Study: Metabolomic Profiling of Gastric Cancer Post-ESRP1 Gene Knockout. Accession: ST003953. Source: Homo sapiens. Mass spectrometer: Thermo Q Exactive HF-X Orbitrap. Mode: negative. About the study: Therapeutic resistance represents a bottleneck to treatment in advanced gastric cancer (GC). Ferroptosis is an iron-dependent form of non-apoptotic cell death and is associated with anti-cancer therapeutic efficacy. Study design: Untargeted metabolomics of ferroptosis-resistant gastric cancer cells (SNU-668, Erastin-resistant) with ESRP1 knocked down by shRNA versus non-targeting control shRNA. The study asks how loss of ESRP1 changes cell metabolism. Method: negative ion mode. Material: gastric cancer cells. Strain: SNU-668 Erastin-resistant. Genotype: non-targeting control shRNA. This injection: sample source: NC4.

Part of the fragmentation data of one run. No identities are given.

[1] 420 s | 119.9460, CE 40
119.9459 : 3, 61.9873 : 100

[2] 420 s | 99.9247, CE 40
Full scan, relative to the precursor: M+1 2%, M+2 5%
99.9247 : 100, 83.9301 : 1

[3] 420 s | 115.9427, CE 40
100.9248 : 11, 99.9247 : 100

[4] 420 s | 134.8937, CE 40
134.8937 : 100, 99.9246 : 4, 61.9872 : 1

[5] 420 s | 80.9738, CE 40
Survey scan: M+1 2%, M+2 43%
80.9371 : 1, 80.9157 : 100

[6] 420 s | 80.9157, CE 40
80.9157 : 100

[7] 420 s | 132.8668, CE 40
132.8668 : 36, 116.9198 : 14, 115.9196 : 100, 100.9327 : 17, 99.9246 : 20

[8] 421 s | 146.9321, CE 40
61.9873 : 100

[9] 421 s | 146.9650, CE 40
61.9873 : 100

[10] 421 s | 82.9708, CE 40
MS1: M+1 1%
83.0238 : 57, 82.9531 : 100

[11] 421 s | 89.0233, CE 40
89.0233 : 100

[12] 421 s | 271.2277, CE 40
271.2281 : 100, 226.2260 : 9, 225.2218 : 51, 212.8389 : 12, 154.8793 : 14, 152.8828 : 20, 119.9451 : 4, 96.9209 : 22, 94.9240 : 94, 92.9270 : 35, 61.9873 : 6

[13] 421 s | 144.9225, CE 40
61.9873 : 100

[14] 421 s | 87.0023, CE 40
87.0023 : 100, 80.1472 : 2, 71.0129 : 2, 68.1149 : 1

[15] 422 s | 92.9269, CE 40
92.9269 : 100, 79.9566 : 1

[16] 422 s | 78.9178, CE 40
78.9395 : 1, 78.9178 : 100, 78.8965 : 1

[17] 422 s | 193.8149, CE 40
193.8152 : 4, 160.8413 : 100, 158.8458 : 10

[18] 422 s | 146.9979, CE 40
61.9873 : 100

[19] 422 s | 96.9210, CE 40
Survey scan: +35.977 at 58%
96.9209 : 100, 93.4398 : 7, 78.9577 : 21, 55.1436 : 6

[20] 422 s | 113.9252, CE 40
113.9251 : 32, 99.9246 : 100, 97.9302 : 8

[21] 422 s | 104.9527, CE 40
81.7903 : 100, 51.1976 : 84

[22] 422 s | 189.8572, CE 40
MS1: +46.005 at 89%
189.8586 : 11, 161.8747 : 15, 145.8617 : 16, 144.8659 : 5, 143.8643 : 100, 115.9199 : 4, 61.9872 : 23

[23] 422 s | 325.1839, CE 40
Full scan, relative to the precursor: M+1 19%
325.1843 : 100, 303.1294 : 3, 303.0646 : 3, 266.7992 : 2, 215.0819 : 2, 184.0172 : 7, 183.0113 : 40, 180.9120 : 2, 150.8837 : 2, 146.9638 : 4, 121.9430 : 4, 119.9460 : 12, 94.9238 : 5, 92.9268 : 21, 78.9939 : 2, 61.9873 : 11

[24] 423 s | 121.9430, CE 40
121.9430 : 4, 63.9912 : 3, 61.9872 : 100

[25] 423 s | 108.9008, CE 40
108.9007 : 100, 103.8478 : 13, 54.0514 : 13

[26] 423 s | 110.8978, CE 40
110.8986 : 100, 68.9945 : 58

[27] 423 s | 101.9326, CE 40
101.9343 : 100, 99.9258 : 6, 74.9614 : 10

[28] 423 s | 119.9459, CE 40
119.9459 : 4, 61.9872 : 100

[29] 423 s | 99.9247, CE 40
99.9246 : 100, 83.9297 : 1

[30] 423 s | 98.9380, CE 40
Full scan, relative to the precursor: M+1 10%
98.9375 : 100, 83.9298 : 20

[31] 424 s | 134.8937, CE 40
134.8937 : 100, 99.9246 : 4, 61.9874 : 1

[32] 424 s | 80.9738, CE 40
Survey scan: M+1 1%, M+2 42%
80.9382 : 1, 80.9157 : 100, 80.8930 : 1

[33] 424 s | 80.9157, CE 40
80.9387 : 1, 80.9157 : 100

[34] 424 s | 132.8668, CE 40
132.8667 : 28, 116.9197 : 13, 115.9196 : 100, 100.9325 : 18, 99.9246 : 21

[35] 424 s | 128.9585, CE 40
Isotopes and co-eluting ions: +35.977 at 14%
113.9253 : 27, 61.9873 : 100

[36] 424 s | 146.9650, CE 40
61.9872 : 100

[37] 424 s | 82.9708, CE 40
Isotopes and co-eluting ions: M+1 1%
65.1993 : 95, 64.7033 : 92, 52.7747 : 100

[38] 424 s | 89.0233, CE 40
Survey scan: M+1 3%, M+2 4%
89.0233 : 100, 77.3159 : 2, 63.0383 : 3, 51.4399 : 3

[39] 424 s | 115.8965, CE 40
100.9249 : 11, 99.9247 : 100

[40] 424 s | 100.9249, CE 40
83.9294 : 100, 80.1091 : 46, 53.9850 : 51

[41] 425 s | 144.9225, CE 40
61.9873 : 100

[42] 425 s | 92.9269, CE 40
92.9269 : 100, 79.9563 : 1

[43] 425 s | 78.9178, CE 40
78.9178 : 100

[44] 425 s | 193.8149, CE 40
193.8147 : 4, 160.8412 : 100, 158.8457 : 10

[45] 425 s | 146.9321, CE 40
61.9873 : 100

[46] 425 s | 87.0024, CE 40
87.0023 : 100, 74.5160 : 2, 72.9926 : 1

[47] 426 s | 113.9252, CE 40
113.9251 : 36, 99.9247 : 100, 97.9302 : 10

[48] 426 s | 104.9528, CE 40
102.1403 : 69, 82.1022 : 97, 78.0551 : 100, 69.9449 : 84, 68.9553 : 84, 68.9139 : 78, 57.9600 : 80, 57.0457 : 95, 54.0164 : 81

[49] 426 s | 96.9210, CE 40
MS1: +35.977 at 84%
96.9211 : 100, 78.9584 : 16, 76.2485 : 6

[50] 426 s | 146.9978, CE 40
61.9873 : 100

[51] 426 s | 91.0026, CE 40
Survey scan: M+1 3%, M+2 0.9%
87.8348 : 93, 56.8207 : 100

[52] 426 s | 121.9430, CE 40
121.9431 : 4, 63.9916 : 3, 61.9872 : 100

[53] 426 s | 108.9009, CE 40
108.9009 : 100, 80.0688 : 16, 68.0255 : 17

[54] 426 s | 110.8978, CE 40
110.8975 : 100, 68.9944 : 70, 66.0886 : 18

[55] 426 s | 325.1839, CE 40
325.1840 : 100, 266.8071 : 3, 248.8468 : 3, 184.0168 : 7, 183.0114 : 34, 150.8859 : 3, 121.9429 : 3, 119.9465 : 11, 94.9238 : 4, 92.9272 : 18, 61.9873 : 11

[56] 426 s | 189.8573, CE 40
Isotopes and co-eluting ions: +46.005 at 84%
189.8572 : 9, 161.8737 : 13, 145.8616 : 17, 143.8642 : 100, 143.8387 : 6, 132.9224 : 6, 115.9195 : 3, 61.9872 : 21

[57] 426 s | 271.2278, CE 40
271.2286 : 84, 226.2249 : 10, 225.2228 : 38, 223.2087 : 5, 215.0733 : 7, 212.8380 : 12, 154.8797 : 12, 152.8831 : 19, 136.8908 : 4, 119.9470 : 5, 98.1354 : 4, 96.9211 : 22, 94.9241 : 100, 92.9271 : 36, 61.9871 : 7

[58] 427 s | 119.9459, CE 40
119.9456 : 3, 61.9872 : 100

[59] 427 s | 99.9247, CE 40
99.9247 : 100, 83.9299 : 1

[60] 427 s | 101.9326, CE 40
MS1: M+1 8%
101.9339 : 100, 74.9600 : 6, 61.9872 : 6

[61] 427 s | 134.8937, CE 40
134.8937 : 100, 99.9246 : 4, 61.9871 : 1

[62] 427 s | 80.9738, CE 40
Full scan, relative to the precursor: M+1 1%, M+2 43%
80.9371 : 1, 80.9157 : 100

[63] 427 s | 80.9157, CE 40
80.9157 : 100

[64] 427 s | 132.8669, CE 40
132.8668 : 33, 116.9198 : 15, 115.9195 : 100, 100.9325 : 19, 99.9246 : 20

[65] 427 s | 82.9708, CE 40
64.0876 : 100

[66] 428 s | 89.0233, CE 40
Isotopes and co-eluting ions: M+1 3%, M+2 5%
89.0234 : 100, 87.0079 : 4, 55.2029 : 3, 51.0296 : 3

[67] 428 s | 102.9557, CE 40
102.9539 : 72, 61.9872 : 100

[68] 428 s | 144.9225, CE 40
61.9873 : 100

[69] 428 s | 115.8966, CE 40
100.9248 : 10, 99.9247 : 100

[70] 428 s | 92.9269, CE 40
92.9269 : 100

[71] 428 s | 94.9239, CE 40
94.9240 : 100, 78.9581 : 2

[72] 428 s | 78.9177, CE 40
78.9393 : 1, 78.9178 : 100, 78.8963 : 1

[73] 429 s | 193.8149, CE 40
193.8150 : 4, 160.8412 : 100, 158.8458 : 9

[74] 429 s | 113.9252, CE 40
113.9252 : 35, 99.9247 : 100, 97.9303 : 11
